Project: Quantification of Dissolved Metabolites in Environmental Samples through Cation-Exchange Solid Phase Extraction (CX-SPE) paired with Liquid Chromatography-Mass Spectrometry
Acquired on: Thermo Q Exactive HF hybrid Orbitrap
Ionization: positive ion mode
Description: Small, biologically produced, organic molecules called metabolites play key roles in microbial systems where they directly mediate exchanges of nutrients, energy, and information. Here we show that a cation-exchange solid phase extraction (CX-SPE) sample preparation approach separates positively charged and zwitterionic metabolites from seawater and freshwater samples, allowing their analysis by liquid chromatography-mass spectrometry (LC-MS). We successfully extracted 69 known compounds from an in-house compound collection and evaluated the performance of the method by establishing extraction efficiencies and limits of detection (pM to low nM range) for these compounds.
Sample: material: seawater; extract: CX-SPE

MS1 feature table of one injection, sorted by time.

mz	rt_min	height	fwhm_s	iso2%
381.110	10.20	5.9e4	4	-
185.103	10.20	5.9e4	6	-
191.093	10.20	5.8e4	6	-
176.093	10.20	5.8e4	5	-
216.124	10.20	5.8e4	5	-
206.104	10.20	5.8e4	4	-
143.118	10.20	5.7e4	7	-
197.140	10.20	5.7e4	4	-
153.077	10.20	5.6e4	6	-
189.114	10.20	5.4e4	6	-
158.129	10.20	5.2e4	5	-
220.119	10.20	5.2e4	4	-
134.071	10.20	5.0e4	6	-
205.109	10.20	4.9e4	4	-
180.113	10.20	4.9e4	4	-
179.129	10.20	4.9e4	4	-
211.119	10.20	4.8e4	6	-
160.108	10.20	4.8e4	7	-
188.093	10.20	4.5e4	7	-
204.125	10.20	4.5e4	4	-
171.088	10.20	4.4e4	6	-
108.056	10.20	4.4e4	8	-
161.082	10.20	4.4e4	4	-
182.104	10.20	4.4e4	6	-
395.125	10.20	4.3e4	6	-
180.124	10.20	4.3e4	6	-
152.093	10.20	4.2e4	4	-
195.088	10.20	4.1e4	7	-
180.088	10.20	4.0e4	6	-
164.082	10.20	4.0e4	5	-
115.051	10.20	4.0e4	8	-
162.103	10.20	3.9e4	7	-
187.098	10.20	3.9e4	6	-
153.102	10.20	3.8e4	6	-
86.072	10.20	3.7e4	7	-
234.135	10.20	3.7e4	6	-
247.130	10.20	3.7e4	6	-
137.071	10.20	3.6e4	9	-
233.114	10.20	3.3e4	4	-
259.130	10.20	3.3e4	6	-
223.119	10.20	3.2e4	6	-
142.061	10.20	3.2e4	7	-
137.107	10.20	3.1e4	5	-
168.077	10.20	3.1e4	6	-
127.050	10.20	3.0e4	7	-
121.076	10.20	2.8e4	18	-
100.040	10.20	2.7e4	16	-
245.150	10.20	2.6e4	12	-
239.149	10.20	2.5e4	29	-
68.050	10.20	2.5e4	22	-
138.055	10.20	2.5e4	8	-
203.104	10.20	2.4e4	6	-
243.134	10.20	2.2e4	19	-
176.139	10.20	2.2e4	47	-
227.220	10.20	2.0e4	50	-
145.097	10.22	1.1e5	5	-
96.056	10.22	9.8e4	9	-
105.045	10.22	8.1e4	8	-
138.066	10.22	7.3e4	5	-
139.087	10.22	7.2e4	5	-
158.093	10.22	6.4e4	5	-
172.108	10.22	5.8e4	4	-
89.035	10.22	5.7e4	4	-
144.077	10.22	5.6e4	7	-
120.056	10.22	5.1e4	12	-
182.129	10.22	5.0e4	4	-
76.076	10.22	4.8e4	5	-
123.056	10.22	4.8e4	10	-
107.061	10.22	4.6e4	15	-
199.119	10.22	4.0e4	4	-
135.067	10.22	3.9e4	7	-
224.114	10.22	3.5e4	6	-
132.077	10.22	3.5e4	7	-
191.129	10.22	3.4e4	6	-
169.097	10.22	3.4e4	8	-
182.092	10.22	3.4e4	4	-
155.082	10.22	3.3e4	8	-
96.081	10.22	3.2e4	49	-
159.113	10.22	3.1e4	6	-
174.124	10.22	2.7e4	6	-
266.173	10.22	2.3e4	157	-
84.081	10.22	2.2e4	38	-
492.324	10.22	2.1e4	49	-
175.108	10.22	2.0e4	78	-
313.996	10.22	1.9e4	36	-
112.062	10.23	8.4e4	17	-
106.053	10.23	4.2e4	8	-
129.041	10.23	3.6e4	10	-
174.011	10.27	8.7e4	12	-
152.029	10.27	6.2e4	12	-
97.065	10.27	1.7e4	88	-
249.124	10.28	2.2e4	11	-
159.031	10.28	1.6e4	30	-
356.881	10.28	1.6e4	6	-
385.099	10.30	4.1e4	14	-
224.100	10.30	2.3e4	85	-
397.974	10.30	2.2e4	94	-
257.037	10.30	2.1e4	10	-
120.081	10.30	2.0e4	32	-
261.121	10.30	1.9e4	53	-
131.163	10.30	1.7e4	36	-
135.102	10.30	1.5e4	8	-
186.222	10.30	1.5e4	11	-
532.440	10.30	1.5e4	11	-
247.166	10.31	2.2e4	22	-
122.060	10.31	2.1e4	67	-
250.178	10.31	2.1e4	66	-
229.199	10.31	1.7e4	37	-
216.067	10.31	1.6e4	14	-
353.042	10.33	4.2e4	8	-
134.081	10.33	3.6e4	18	-
141.955	10.33	2.9e4	9	-
576.194	10.33	2.1e4	15	-
103.956	10.33	2.1e4	133	-
360.150	10.33	1.9e4	32	-
335.158	10.33	1.9e4	22	-
340.619	10.33	1.9e4	11	-
722.510	10.33	1.6e4	62	-
96.058	10.33	1.5e4	5	-
564.130	10.34	1.9e4	5	-
86.097	10.34	1.8e4	31	-
108.081	10.34	1.6e4	45	-
198.185	10.34	1.6e4	6	-
407.050	10.34	1.6e4	12	-
561.209	10.34	1.5e4	11	-
106.053	10.36	4.0e4	6	-
209.154	10.36	1.8e4	133	-
134.097	10.36	1.6e4	20	-
244.118	10.36	1.6e4	11	-
336.180	10.36	1.5e4	28	-
429.198	10.38	2.1e4	30	-
371.092	10.38	1.8e4	22	-
302.305	10.38	1.5e4	34	-
90.055	10.39	1.1e5	11	-
256.059	10.39	7.3e4	186	-
430.023	10.39	2.7e4	133	-
329.280	10.39	2.2e4	107	-
561.082	10.39	2.1e4	22	-
217.107	10.39	2.0e4	18	-
135.044	10.39	1.6e4	16	-
232.062	10.41	2.4e4	74	-
124.040	10.41	2.2e4	110	-
237.076	10.41	2.0e4	39	-
109.102	10.41	1.7e4	14	-
150.091	10.41	1.7e4	49	-
372.962	10.41	1.5e4	13	-
105.045	10.43	8.4e4	221	-
145.986	10.43	3.0e4	369	-
445.383	10.43	2.6e4	134	-
140.057	10.43	2.5e4	129	-
93.034	10.43	2.3e4	124	-
368.601	10.43	2.2e4	36	-
195.077	10.43	2.2e4	14	-
180.102	10.43	2.0e4	58	-
136.076	10.43	1.7e4	25	-
149.060	10.43	1.7e4	31	-
98.097	10.43	1.7e4	25	-
106.053	10.44	4.7e4	8	-
193.053	10.44	3.5e4	14	-
469.705	10.44	3.0e4	45	-
351.991	10.44	2.5e4	40	-
214.126	10.44	2.5e4	15	-
353.207	10.44	2.1e4	49	-
230.150	10.44	1.8e4	12	-
379.592	10.44	1.7e4	14	-
233.915	10.44	1.6e4	46	-
205.068	10.44	1.5e4	12	-
615.261	10.44	1.4e4	5	-
204.124	10.46	1.7e4	31	-
150.113	10.46	1.5e4	32	-
61.042	10.47	1.7e4	27	-
133.064	10.49	2.6e4	23	-
369.102	10.49	2.4e4	30	-
315.301	10.49	1.9e4	30	-
275.278	10.49	1.8e4	87	-
256.264	10.49	1.4e4	11	-
447.692	10.50	7.6e4	68	-
489.991	10.50	2.1e4	11	-
219.047	10.50	2.0e4	78	-
515.988	10.50	1.7e4	53	-
428.276	10.50	1.5e4	8	-
103.095	10.50	1.5e4	12	-
397.398	10.50	1.5e4	18	-
380.174	10.50	1.5e4	11	-
245.150	10.50	1.5e4	7	-
158.081	10.52	2.3e4	82	-
316.015	10.52	1.6e4	58	-
162.076	10.52	1.6e4	9	-
314.018	10.54	4.4e4	156	-
189.087	10.54	2.1e4	17	-
358.162	10.54	2.0e4	124	-
452.322	10.54	1.5e4	20	-
173.071	10.55	1.9e4	21	-
106.053	10.59	4.0e4	5	-
158.077	10.59	2.4e4	34	-
490.710	10.59	1.7e4	11	-
89.035	10.59	1.7e4	6	-
89.060	10.59	1.5e4	5	-
291.069	10.60	1.8e4	27	-
284.161	10.60	1.6e4	8	-
